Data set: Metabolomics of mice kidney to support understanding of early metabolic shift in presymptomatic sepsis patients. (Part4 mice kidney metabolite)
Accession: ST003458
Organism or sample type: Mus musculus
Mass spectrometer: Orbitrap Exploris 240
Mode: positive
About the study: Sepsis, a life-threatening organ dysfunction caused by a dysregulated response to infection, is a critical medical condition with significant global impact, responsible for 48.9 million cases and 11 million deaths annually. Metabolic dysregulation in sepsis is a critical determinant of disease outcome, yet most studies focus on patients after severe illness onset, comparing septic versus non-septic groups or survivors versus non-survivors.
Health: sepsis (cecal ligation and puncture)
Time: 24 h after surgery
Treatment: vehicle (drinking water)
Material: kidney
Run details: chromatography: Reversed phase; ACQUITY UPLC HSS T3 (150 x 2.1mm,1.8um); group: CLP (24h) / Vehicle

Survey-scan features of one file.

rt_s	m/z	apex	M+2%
10	117.959	1.0e6	-
13	159.013	7.3e5	-
16	117.959	2.6e6	9
16	132.958	2.2e6	-
16	150.969	1.2e6	-
16	89.964	7.8e5	-
16	79.956	5.5e5	-
16	264.873	5.2e5	8
16	191.972	4.9e5	-
16	135.969	4.7e5	-
16	73.969	4.1e5	-
16	104.963	4.0e5	-
16	263.889	3.9e5	16
20	431.819	3.1e5	-
32	89.964	6.0e5	-
37	89.964	6.2e5	-
42	118.086	8.1e5	-
42	89.964	6.8e5	-
45	117.959	1.5e6	-
47	117.959	1.4e6	-
51	117.959	1.4e6	-
51	89.964	7.1e5	-
54	117.959	1.5e6	-
55	112.112	4.8e5	-
55	305.148	1.4e6	38
55	265.145	1.1e6	46
55	303.148	1.1e6	-
55	293.119	9.8e5	43
55	204.220	6.0e5	-
58	72.081	1.0e6	-
61	119.019	2.6e6	15
61	86.993	1.6e6	15
61	101.008	1.4e6	-
61	105.003	1.1e6	16
61	218.984	1.1e6	27
61	216.951	1.0e6	14
61	132.998	9.3e5	17
61	130.965	7.8e5	-
61	234.961	6.1e5	12
61	102.970	4.7e5	-
61	232.999	4.7e5	26
61	148.976	4.4e5	-
61	114.988	4.3e5	-
61	120.020	3.6e5	-
61	116.986	3.1e5	-
62	89.107	9.7e5	-
62	232.923	3.1e5	18
64	116.071	1.0e6	-
64	133.097	9.7e5	-
64	115.087	3.8e5	-
64	627.201	3.2e5	-
64	298.187	1.7e6	-
64	84.081	6.3e5	-
65	158.964	2.4e6	-
65	106.951	2.2e6	-
65	174.938	2.2e6	-
65	190.912	2.0e6	-
65	248.891	1.4e6	-
65	209.049	4.2e5	-
66	142.948	1.9e6	-
66	212.852	1.8e6	-
66	185.069	1.1e6	-
66	158.922	1.0e6	-
66	174.896	9.2e5	-
66	198.876	8.2e5	-
66	120.966	8.2e5	-
66	300.863	7.7e5	-
66	276.871	6.1e5	-
66	278.881	6.1e5	-
66	182.902	5.3e5	-
66	316.837	5.2e5	-
66	262.907	4.5e5	-
66	84.911	4.5e5	-
66	284.889	4.0e5	-
66	294.855	3.5e5	-
66	96.922	1.8e6	-
66	80.948	1.3e6	-
67	285.121	6.9e5	-
67	263.013	6.1e5	-
67	234.145	3.7e5	-
67	278.987	3.7e5	-
67	204.134	3.6e5	-
67	303.214	3.5e5	-
68	241.031	2.3e6	10
68	169.986	2.3e6	-
68	218.150	2.0e6	-
68	185.960	2.0e6	-
68	309.166	1.1e6	-
68	161.128	8.8e5	-
68	191.139	8.3e5	-
68	178.059	8.1e5	-
68	201.934	6.6e5	-
68	155.043	5.4e5	-
68	213.098	4.6e5	-
68	173.021	4.5e5	-
68	217.032	3.4e5	-
68	98.984	3.4e5	-
68	133.061	2.6e6	-
68	88.039	1.9e6	-
68	163.978	1.2e6	-
68	116.034	1.0e6	-
68	398.033	9.7e5	-
68	310.113	7.6e5	-
68	523.048	6.4e5	-
68	74.024	5.2e5	-
68	87.055	5.1e5	-
68	157.074	4.7e5	-
68	273.019	4.6e5	-
68	95.060	3.9e5	-
68	109.076	3.2e5	-
68	83.060	3.1e5	-
69	117.959	8.0e5	-
69	262.140	6.8e5	-
69	275.172	6.8e5	-
69	376.051	5.5e5	-
69	501.066	4.8e5	-
69	196.968	4.4e5	-
69	193.082	4.0e5	-
69	373.068	3.5e5	-
69	253.032	3.1e5	-
70	216.063	3.2e5	-
70	272.089	2.8e6	-
70	243.109	1.8e6	-
70	175.144	1.3e6	-
70	248.160	7.3e5	-
70	290.100	4.2e5	-
71	326.108	1.6e6	-
71	290.087	1.1e6	-
71	262.151	1.1e6	-
71	276.155	9.2e5	-
71	279.155	6.9e5	-
71	148.097	5.3e5	-
71	148.080	4.8e5	-
71	189.980	4.1e5	-
72	308.098	7.7e5	-
72	236.113	4.9e5	-
72	257.124	3.7e5	-
72	177.087	1.1e6	-
72	247.058	3.6e5	-
72	132.065	3.4e5	-
73	432.222	1.6e6	-
73	116.071	1.3e6	-
73	158.092	1.1e6	-
73	176.116	1.0e6	-
73	130.097	6.2e5	-
73	260.135	5.6e5	-
73	157.108	5.2e5	-
73	237.181	4.8e5	-
74	247.985	7.9e5	-
74	131.053	4.7e5	-
74	153.092	4.7e5	-
74	109.076	4.1e5	-
74	210.134	3.7e5	-
74	282.118	3.5e5	-
74	84.044	2.7e6	-
74	198.124	2.6e6	-
74	264.108	2.2e6	-
74	104.071	9.8e5	-
74	180.087	7.2e5	-
74	76.076	6.9e5	-
74	349.033	5.7e5	-
74	154.134	4.2e5	-
74	140.143	3.3e5	-
75	132.102	5.6e5	-
75	232.140	4.7e5	-
75	207.098	4.1e5	-
75	183.086	3.7e5	-
75	160.097	3.2e5	-
75	118.086	2.4e6	-
75	335.193	1.5e6	-
75	262.151	1.4e6	-
75	141.999	1.1e6	-
75	234.108	6.4e5	-
75	160.964	5.1e5	-
75	205.068	3.6e5	-
76	243.183	6.9e5	-
76	90.091	3.4e5	-
77	203.053	6.4e5	-
77	205.082	3.6e5	-
78	235.165	1.6e6	-
78	176.103	3.3e5	-
79	190.107	4.9e5	-
79	237.181	4.6e5	-
79	233.063	3.4e5	-
79	168.087	2.8e6	-
79	259.086	2.7e6	-
79	244.079	1.4e6	-
79	260.053	7.8e5	-
79	194.102	5.2e5	-
79	250.985	4.4e5	-
79	186.087	3.6e5	-
80	118.061	2.6e6	-
80	166.053	1.2e6	-
80	150.076	9.7e5	-
80	139.015	8.8e5	-
80	133.050	6.7e5	-
80	132.102	6.1e5	-
80	146.081	4.9e5	-
80	262.103	4.9e5	-
80	176.092	4.6e5	-
80	159.076	4.6e5	-
80	132.065	3.4e5	-
81	177.087	2.0e6	-
81	204.087	1.9e6	-
81	147.076	1.6e6	-
81	426.985	9.8e5	-
81	224.993	9.7e5	-
81	86.096	8.5e5	-
81	186.076	7.0e5	-
81	286.961	6.6e5	-
81	222.097	4.7e5	-
81	199.086	4.0e5	-
81	126.055	3.2e5	-
81	262.140	1.4e6	-
81	290.100	9.1e5	-
82	170.092	2.2e6	-
82	303.178	2.1e6	-
82	159.051	1.1e6	-
82	276.167	1.0e6	-
82	116.045	7.8e5	-
82	69.033	7.7e5	-
82	319.161	7.0e5	-
82	175.071	5.4e5	-
82	144.102	4.0e5	-
83	291.130	1.3e6	-
83	290.146	5.0e5	-
83	201.087	3.7e5	-
83	204.098	3.6e5	-
83	192.979	3.3e5	-
83	172.166	8.3e5	-
83	111.148	7.1e5	-
83	288.248	4.5e5	-
84	202.078	2.7e6	-
84	332.274	1.8e6	-
84	102.091	1.6e6	-
84	69.137	1.2e6	-
84	85.028	9.9e5	-
84	323.217	9.7e5	-
84	341.331	9.3e5	-
84	163.110	9.0e5	-
84	69.045	8.7e5	-
84	203.086	8.3e5	-
84	191.102	6.4e5	-
84	275.135	5.5e5	-
84	173.092	3.5e5	-
85	117.959	1.5e6	-
85	248.124	5.7e5	-
85	89.964	5.5e5	-
85	88.076	3.8e5	-
85	188.176	1.7e6	-
85	73.969	3.5e5	-
85	307.161	3.3e5	-
86	120.102	2.4e6	-
86	76.076	1.9e6	-
86	247.042	8.1e5	-
86	235.092	7.6e5	-
87	132.102	4.6e5	-
87	114.091	1.1e6	-
88	337.161	2.3e6	-
88	204.087	1.4e6	-
88	161.092	1.3e6	-
88	222.097	1.0e6	-
88	205.082	4.9e5	-
88	221.113	4.0e5	-
88	260.053	3.7e5	-
89	215.995	1.2e6	-
89	144.065	1.1e6	-
89	514.172	8.2e5	-
89	285.053	7.4e5	-
89	138.052	5.3e5	-
89	399.108	4.4e5	-
89	231.134	4.4e5	-
89	331.059	3.5e5	-
89	98.060	3.2e5	-
89	445.138	3.1e5	-
89	117.959	1.2e6	-
89	186.076	6.4e5	-
90	173.042	1.8e6	-
90	244.079	1.4e6	-
90	168.087	1.1e6	-
90	120.066	6.0e5	-
91	138.055	8.4e5	-
91	150.076	4.9e5	-
92	176.128	2.2e6	-
92	273.119	3.7e5	-
93	227.125	2.6e6	-
93	117.959	1.3e6	-
93	289.047	1.2e6	-
93	115.063	7.8e5	-
93	430.124	4.8e5	-
93	147.076	4.0e5	-
94	201.087	1.8e6	-
94	133.074	1.7e6	-
94	188.128	1.3e6	-
94	191.103	1.2e6	-
94	249.108	1.0e6	-
94	144.102	9.1e5	-
94	263.087	8.2e5	-
94	244.166	6.7e5	-
94	148.060	6.7e5	-
94	347.229	6.6e5	-
94	162.076	5.6e5	-
94	276.119	4.7e5	-
94	157.061	4.7e5	-
94	162.956	4.2e5	-
94	245.136	3.9e5	-
94	100.076	3.9e5	-
94	218.114	3.8e5	-
94	130.086	3.5e5	-
94	141.066	3.4e5	-
94	232.002	3.3e5	-
94	127.050	3.3e5	-
94	80.049	3.2e5	-
94	296.134	3.2e5	-
95	292.103	1.4e6	-
95	210.061	4.2e5	-
96	169.097	1.7e6	-
96	152.071	8.2e5	-
96	260.197	5.2e5	-
96	244.129	3.7e5	-
96	274.092	3.5e5	-
96	135.121	1.5e6	-
96	102.091	6.6e5	-
96	189.087	4.0e5	-
97	186.106	1.1e6	-
97	222.112	9.6e5	-
97	361.166	3.3e5	-
98	171.076	2.5e6	-
98	260.124	8.4e5	-
98	277.103	6.5e5	-
98	259.093	5.6e5	-
98	365.106	5.4e5	-
98	132.102	5.2e5	-
99	161.092	2.4e6	-
99	144.065	1.9e6	-
99	116.107	1.5e6	-
99	84.044	4.8e5	-
100	257.124	3.3e5	-
100	175.108	3.1e5	-
100	217.068	9.4e5	-
100	217.118	6.4e5	3
101	163.060	5.0e5	-
102	89.964	5.8e5	-
103	188.115	3.7e5	-
103	190.107	3.2e5	-
104	74.096	1.9e6	-
104	248.113	1.2e6	-
104	95.060	8.8e5	-
104	189.123	3.5e5	-
105	117.959	1.3e6	-
105	190.144	3.9e5	-
106	204.147	4.1e5	-
106	281.107	2.3e6	4
106	117.066	4.6e5	-
106	144.048	3.8e5	-
107	187.108	2.2e6	-
107	198.087	1.2e6	-
107	176.139	1.1e6	-
107	171.076	9.7e5	-
107	89.964	4.7e5	-
107	179.128	4.1e5	-
107	84.044	3.4e5	-
108	232.129	1.4e6	-
108	69.045	4.9e5	-
108	357.250	3.1e5	-
108	72.081	2.3e6	-
108	278.117	8.8e5	-
108	375.710	3.7e5	-
108	173.092	3.3e5	-
109	229.118	1.7e6	-
109	399.145	9.6e5	-
109	324.059	4.5e5	-
110	253.129	2.5e6	-
110	80.049	1.2e6	-
110	255.098	9.8e5	-
110	123.055	7.6e5	-
110	235.119	3.5e5	-
110	73.084	1.2e6	-
110	289.085	9.6e5	12
110	218.011	9.5e5	-
110	406.163	7.9e5	-
110	101.060	6.5e5	-
110	405.156	6.1e5	-
110	116.107	5.6e5	-
110	694.239	3.7e5	-
110	693.233	3.6e5	-
110	577.162	3.1e5	-
111	278.153	1.8e6	-
111	176.164	1.1e6	-
111	311.127	7.4e5	-
112	177.087	1.5e6	-
112	212.103	4.8e5	-
112	104.071	9.7e5	-
112	287.117	4.1e5	-
113	80.049	1.6e6	-
113	144.048	1.6e6	-
113	222.112	1.1e6	5
113	358.113	4.1e5	-
114	256.275	6.1e5	-
114	245.113	5.6e5	-
